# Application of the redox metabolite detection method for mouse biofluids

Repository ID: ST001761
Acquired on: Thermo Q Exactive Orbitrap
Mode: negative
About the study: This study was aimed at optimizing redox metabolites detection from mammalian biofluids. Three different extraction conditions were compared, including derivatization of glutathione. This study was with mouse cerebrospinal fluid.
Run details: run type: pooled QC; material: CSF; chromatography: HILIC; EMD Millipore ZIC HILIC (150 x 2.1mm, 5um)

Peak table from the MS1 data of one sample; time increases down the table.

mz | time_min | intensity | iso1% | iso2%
428.934 | 4.53 | 3.9e4 | - | -
257.963 | 4.53 | 3.7e4 | - | -
499.973 | 4.53 | 3.7e4 | - | -
163.114 | 4.53 | 3.6e4 | - | -
232.925 | 4.53 | 2.6e4 | - | -
94.994 | 4.53 | 2.6e4 | - | -
184.969 | 4.53 | 2.4e4 | - | -
629.154 | 4.53 | 2.3e4 | - | -
326.189 | 4.55 | 9.0e4 | - | -
230.009 | 4.55 | 7.0e4 | - | -
128.998 | 4.56 | 1.9e5 | - | -
87.046 | 4.56 | 1.7e5 | - | -
425.990 | 4.56 | 1.3e5 | 19 | -
217.021 | 4.56 | 6.9e4 | - | -
123.057 | 4.56 | 3.0e4 | - | -
118.042 | 4.58 | 7.6e4 | - | -
112.986 | 4.58 | 6.7e4 | - | -
153.993 | 4.58 | 6.5e4 | - | -
126.987 | 4.58 | 6.4e4 | - | -
459.329 | 4.58 | 5.9e4 | - | -
365.001 | 4.58 | 5.9e4 | - | -
99.046 | 4.58 | 3.8e4 | - | -
194.084 | 4.58 | 3.7e4 | - | -
123.009 | 4.58 | 3.5e4 | - | -
173.083 | 4.58 | 3.4e4 | - | -
169.125 | 4.58 | 3.0e4 | - | -
385.981 | 4.58 | 3.0e4 | - | -
85.005 | 4.58 | 2.5e4 | - | -
123.999 | 4.58 | 2.3e4 | - | -
165.020 | 4.61 | 2.2e5 | 11 | -
185.113 | 4.61 | 1.6e5 | - | -
73.030 | 4.61 | 9.5e4 | - | -
133.946 | 4.61 | 4.7e4 | - | -
457.945 | 4.61 | 3.3e4 | - | -
298.049 | 4.61 | 3.3e4 | - | -
824.919 | 4.61 | 2.7e4 | - | -
298.158 | 4.61 | 2.7e4 | - | -
384.976 | 4.63 | 1.4e5 | - | -
269.040 | 4.63 | 2.1e5 | 15 | -
260.994 | 4.63 | 1.3e5 | - | -
273.006 | 4.63 | 1.1e5 | - | -
170.021 | 4.63 | 4.6e4 | - | -
321.986 | 4.63 | 4.4e4 | - | -
149.995 | 4.63 | 3.4e4 | - | -
132.930 | 4.63 | 3.1e4 | - | -
159.067 | 4.63 | 2.9e4 | - | -
100.041 | 4.63 | 2.8e4 | - | -
105.056 | 4.63 | 2.8e4 | - | -
311.298 | 4.63 | 2.7e4 | - | -
96.978 | 4.66 | 1.2e5 | - | -
264.161 | 4.66 | 9.9e4 | - | -
196.979 | 4.66 | 7.2e4 | - | -
319.004 | 4.66 | 7.2e4 | - | -
116.960 | 4.66 | 5.1e4 | - | -
181.051 | 4.66 | 3.8e4 | - | -
372.958 | 4.66 | 3.7e4 | - | -
136.975 | 4.66 | 2.8e4 | - | -
211.135 | 4.66 | 2.3e4 | - | -
234.159 | 4.66 | 2.2e4 | - | -
424.968 | 4.68 | 5.0e4 | - | -
239.203 | 4.68 | 4.2e4 | - | -
100.986 | 4.69 | 2.4e5 | - | -
186.042 | 4.69 | 4.5e4 | - | -
834.907 | 4.69 | 3.8e4 | - | -
856.893 | 4.69 | 3.8e4 | - | -
490.939 | 4.69 | 3.2e4 | - | -
122.036 | 4.69 | 2.7e4 | - | -
246.019 | 4.69 | 2.6e4 | - | -
207.013 | 4.69 | 2.4e4 | - | -
152.036 | 4.69 | 2.3e4 | - | -
257.996 | 4.71 | 3.8e4 | - | -
113.025 | 4.71 | 3.6e4 | - | -
122.034 | 4.71 | 3.4e4 | - | -
93.019 | 4.71 | 3.3e4 | - | -
159.103 | 4.71 | 2.9e4 | - | -
707.147 | 4.71 | 2.9e4 | - | -
309.282 | 4.73 | 2.3e4 | - | -
129.020 | 4.74 | 2.7e5 | - | -
394.988 | 4.74 | 2.1e5 | - | -
257.968 | 4.74 | 1.2e5 | - | -
257.994 | 4.74 | 1.2e5 | - | -
394.930 | 4.74 | 1.1e5 | - | -
185.083 | 4.74 | 4.1e4 | - | -
111.046 | 4.74 | 3.0e4 | - | -
153.093 | 4.74 | 2.4e4 | - | -
96.009 | 4.74 | 2.3e4 | - | -
76.970 | 4.76 | 2.8e5 | - | -
92.022 | 4.76 | 5.9e4 | - | -
166.041 | 4.76 | 4.0e4 | - | -
262.154 | 4.76 | 3.0e4 | - | -
149.098 | 4.76 | 2.9e4 | - | -
127.041 | 4.76 | 2.7e4 | - | -
365.000 | 4.76 | 2.5e4 | - | -
86.000 | 4.79 | 1.3e5 | - | -
254.222 | 4.79 | 8.8e4 | - | -
235.123 | 4.79 | 5.8e4 | - | -
562.908 | 4.79 | 3.4e4 | - | -
149.010 | 4.79 | 3.3e4 | - | -
327.181 | 4.79 | 2.8e4 | - | -
337.207 | 4.79 | 2.7e4 | - | -
339.202 | 4.81 | 2.8e5 | - | -
145.052 | 4.81 | 4.9e4 | - | -
196.012 | 4.81 | 4.2e4 | - | -
460.334 | 4.81 | 3.0e4 | - | -
94.993 | 4.81 | 2.9e4 | - | -
116.036 | 4.81 | 2.9e4 | - | -
212.076 | 4.81 | 2.7e4 | - | -
83.014 | 4.81 | 2.4e4 | - | -
121.000 | 4.81 | 2.3e4 | - | -
89.025 | 4.86 | 2.8e5 | - | -
111.009 | 4.86 | 1.1e5 | - | -
413.086 | 4.86 | 5.9e4 | - | -
164.073 | 4.86 | 3.6e4 | - | -
184.969 | 4.86 | 3.6e4 | - | -
238.129 | 4.86 | 2.8e4 | - | -
90.010 | 4.86 | 2.5e4 | - | -
149.061 | 4.86 | 2.4e4 | - | -
122.968 | 4.89 | 9.0e4 | - | -
111.021 | 4.89 | 5.5e4 | - | -
136.041 | 4.89 | 3.4e4 | - | -
297.246 | 4.89 | 3.2e4 | - | -
793.946 | 4.89 | 3.1e4 | - | -
197.959 | 4.89 | 2.6e4 | - | -
141.056 | 4.89 | 2.4e4 | - | -
173.119 | 4.89 | 2.2e4 | - | -
129.020 | 4.91 | 2.4e5 | - | -
394.947 | 4.91 | 2.0e5 | - | -
395.002 | 4.91 | 1.3e5 | - | -
172.959 | 4.91 | 1.3e5 | - | -
257.998 | 4.91 | 1.0e5 | - | -
94.979 | 4.91 | 9.6e4 | - | -
174.100 | 4.91 | 9.5e4 | - | -
257.971 | 4.91 | 8.4e4 | - | -
114.937 | 4.91 | 6.3e4 | - | -
258.001 | 4.91 | 6.1e4 | - | -
309.175 | 4.91 | 5.8e4 | - | -
283.258 | 4.91 | 4.7e4 | - | -
227.197 | 4.91 | 3.7e4 | - | -
367.360 | 4.91 | 3.7e4 | - | -
353.203 | 4.91 | 3.4e4 | - | -
117.056 | 4.91 | 3.4e4 | - | -
236.107 | 4.93 | 2.4e4 | - | -
169.993 | 4.94 | 3.0e5 | - | -
135.031 | 4.94 | 2.0e5 | - | -
138.021 | 4.94 | 1.6e5 | - | -
110.992 | 4.94 | 8.7e4 | - | -
104.000 | 4.94 | 5.1e4 | - | -
294.182 | 4.94 | 3.9e4 | - | -
394.933 | 4.94 | 3.0e4 | - | -
236.098 | 4.94 | 2.4e4 | - | -
454.320 | 4.94 | 2.3e4 | - | -
313.166 | 4.94 | 2.2e4 | - | -
95.981 | 4.96 | 1.6e5 | - | -
96.978 | 4.96 | 1.1e5 | - | -
188.940 | 4.96 | 9.8e4 | - | -
244.987 | 4.96 | 3.8e4 | - | -
96.985 | 4.96 | 3.3e4 | - | -
109.041 | 4.96 | 2.9e4 | - | -
223.135 | 4.96 | 2.4e4 | - | -
121.030 | 4.99 | 3.1e5 | - | -
165.042 | 4.99 | 2.9e5 | - | -
100.986 | 4.99 | 2.2e5 | - | -
166.055 | 4.99 | 2.0e5 | - | -
101.061 | 4.99 | 1.8e5 | - | -
93.035 | 4.99 | 1.3e5 | - | -
171.104 | 4.99 | 1.1e5 | - | -
140.979 | 4.99 | 7.9e4 | - | -
154.088 | 4.99 | 6.1e4 | - | -
93.020 | 4.99 | 4.1e4 | - | -
93.002 | 4.99 | 3.9e4 | - | -
152.036 | 4.99 | 2.9e4 | - | -
194.908 | 4.99 | 2.7e4 | - | -
371.068 | 5.01 | 5.5e4 | - | -
135.046 | 5.01 | 5.0e4 | - | -
116.929 | 5.01 | 4.2e4 | - | -
105.056 | 5.01 | 2.8e4 | - | -
223.078 | 5.01 | 2.5e4 | - | -
294.996 | 5.01 | 2.4e4 | - | -
395.001 | 5.03 | 1.0e5 | - | -
257.996 | 5.04 | 1.7e5 | - | -
394.945 | 5.04 | 1.6e5 | - | -
255.248 | 5.04 | 9.3e4 | - | -
257.972 | 5.04 | 6.5e4 | - | -
306.979 | 5.04 | 3.4e4 | - | -
213.144 | 5.04 | 3.1e4 | - | -
127.041 | 5.04 | 2.6e4 | - | -
253.214 | 5.04 | 2.3e4 | - | -
161.047 | 5.06 | 3.2e4 | - | -
235.955 | 5.06 | 3.0e4 | - | -
360.890 | 5.06 | 2.7e4 | - | -
85.005 | 5.06 | 2.6e4 | - | -
427.946 | 5.06 | 2.4e4 | - | -
131.073 | 5.06 | 2.4e4 | - | -
257.928 | 5.06 | 2.3e4 | - | -
76.971 | 5.09 | 2.8e5 | - | -
100.987 | 5.09 | 2.5e5 | - | -
228.206 | 5.09 | 9.6e4 | - | -
124.005 | 5.09 | 3.1e4 | - | -
207.013 | 5.09 | 2.9e4 | - | -
227.133 | 5.09 | 2.7e4 | - | -
